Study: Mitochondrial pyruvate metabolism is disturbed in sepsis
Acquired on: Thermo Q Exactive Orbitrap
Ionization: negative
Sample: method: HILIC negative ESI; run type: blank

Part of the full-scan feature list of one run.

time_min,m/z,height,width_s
11.45,145.014,4.3e7,3
11.46,133.014,5.9e7,13
11.46,147.030,2.6e7,5
11.52,101.024,6.8e7,8
11.54,147.030,2.6e7,5
11.55,115.040,1.0e8,11
11.56,145.014,4.5e7,10
11.63,101.024,6.2e7,15
11.64,147.030,2.7e7,6
11.65,133.014,6.0e7,13
11.66,87.045,1.2e8,15
11.66,145.014,4.6e7,6
11.68,147.030,2.6e7,3
11.71,87.045,1.2e8,2
11.73,87.045,1.2e8,2
11.82,87.045,1.3e8,6
11.82,145.014,4.7e7,12
11.82,159.103,3.7e7,33
11.82,147.030,2.8e7,17
11.89,101.024,3.1e7,10
11.91,145.014,4.5e7,2
11.91,159.103,3.6e7,2
11.95,87.045,1.4e8,10
11.95,161.046,4.0e7,22
11.96,133.014,6.0e7,6
11.96,159.103,3.7e7,6
12.04,115.040,1.2e8,29
12.04,145.014,4.9e7,5
12.04,159.103,4.0e7,9
12.04,161.046,4.0e7,6
12.04,147.030,2.9e7,5
12.04,101.024,2.9e7,3
12.08,115.040,1.1e8,2
12.08,133.014,6.1e7,2
12.10,145.014,4.7e7,3
12.11,87.045,1.2e8,3
12.12,147.030,2.7e7,7
12.13,87.045,1.2e8,2
12.14,101.024,3.1e7,5
12.15,115.040,1.2e8,6
12.19,159.103,3.9e7,9
12.21,145.014,4.9e7,10
12.24,87.045,9.8e7,7
12.25,101.024,4.5e7,5
12.33,87.045,8.6e7,3
12.33,145.014,4.8e7,6
12.33,147.030,2.6e7,6
12.37,87.045,7.6e7,3
12.41,101.024,5.3e7,11
12.41,145.014,5.0e7,5
12.41,159.103,3.9e7,6
12.44,159.103,3.8e7,4
12.46,87.045,7.3e7,9
12.46,101.024,4.7e7,19
12.52,145.014,4.9e7,13
12.52,147.030,2.7e7,7
12.54,159.103,4.0e7,6
12.55,115.040,1.2e8,26
12.56,87.045,5.8e7,4
12.62,159.103,3.8e7,4
12.63,147.030,2.6e7,7
12.68,87.045,8.9e7,4
12.69,133.014,6.8e7,2
12.71,87.045,1.2e8,5
12.71,145.014,4.7e7,8
12.71,159.103,3.9e7,7
12.72,147.030,2.8e7,24
12.77,133.014,6.3e7,3
12.79,115.040,1.3e8,2
12.79,133.014,7.3e7,9
12.83,145.014,4.8e7,8
12.83,159.103,4.0e7,6
12.88,145.014,4.8e7,9
12.88,159.103,4.0e7,2
12.88,115.040,1.4e8,19
12.88,145.014,4.8e7,2
12.92,133.014,6.6e7,3
12.94,87.045,1.7e8,2
12.98,87.045,1.8e8,3
13.01,87.045,1.9e8,4
13.01,133.014,7.5e7,9
13.01,145.014,5.3e7,3
13.01,159.103,4.5e7,9
13.01,161.046,4.2e7,69
13.01,202.108,3.3e7,174
13.06,87.045,1.9e8,2
13.08,87.045,1.8e8,3
13.10,159.103,4.2e7,6
13.12,145.014,5.5e7,6
13.14,87.045,1.8e8,24
13.16,145.014,5.6e7,9
13.23,159.103,4.4e7,5
13.30,133.014,5.5e7,2
13.32,159.103,4.4e7,4
13.32,161.046,3.6e7,3
13.35,161.046,3.6e7,6
13.49,159.103,5.2e7,6
13.50,145.014,5.2e7,6
13.55,159.103,4.8e7,2
13.57,87.045,8.4e7,2
